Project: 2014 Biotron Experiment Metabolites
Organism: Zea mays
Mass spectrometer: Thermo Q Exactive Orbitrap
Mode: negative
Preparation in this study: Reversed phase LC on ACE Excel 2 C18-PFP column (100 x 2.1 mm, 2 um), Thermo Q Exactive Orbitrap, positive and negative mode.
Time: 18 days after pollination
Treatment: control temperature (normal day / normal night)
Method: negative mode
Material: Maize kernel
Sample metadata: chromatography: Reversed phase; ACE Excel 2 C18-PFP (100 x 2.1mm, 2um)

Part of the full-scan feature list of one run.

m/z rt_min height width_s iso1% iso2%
141.019 1.27 1.1e5 133 - -
428.026 1.27 4.8e4 7 - -
213.002 1.27 4.2e4 4 - -
211.001 1.27 3.5e4 10 - -
448.004 1.28 8.4e4 15 - -
326.964 1.28 7.0e4 13 - -
121.029 1.28 3.6e4 45 - -
607.109 1.28 3.4e4 4 - -
129.019 1.28 1.1e5 1 - -
372.970 1.28 5.4e4 9 - -
687.126 1.28 4.5e4 7 - -
130.051 1.28 4.3e4 3 - -
294.974 1.29 6.6e4 8 - -
258.977 1.29 3.7e4 4 - -
130.015 1.29 3.6e4 2 - -
265.020 1.29 3.5e5 9 16 -
351.056 1.29 2.6e5 6 17 -
287.002 1.29 2.3e5 8 - -
174.017 1.29 1.8e5 11 - -
133.050 1.29 7.1e4 6 - -
272.992 1.29 6.9e4 7 - -
238.995 1.29 6.6e4 9 - -
420.996 1.29 3.6e4 5 - -
346.993 1.29 3.4e4 7 - -
310.999 1.30 2.5e5 19 - -
245.027 1.30 1.4e5 9 - -
294.983 1.30 8.9e4 7 - -
132.868 1.30 8.0e4 9 - -
188.949 1.30 4.9e4 8 - -
255.024 1.30 3.9e4 10 - -
356.969 1.30 3.8e4 9 - -
373.038 1.30 2.2e5 5 13 -
304.983 1.30 1.9e5 10 13 -
353.010 1.30 1.4e5 10 - -
371.119 1.30 9.5e4 13 - -
146.983 1.30 4.6e4 6 - -
394.952 1.30 4.1e4 8 - -
201.038 1.30 4.1e4 5 - -
601.008 1.30 3.8e4 7 - -
363.068 1.30 3.7e4 7 - -
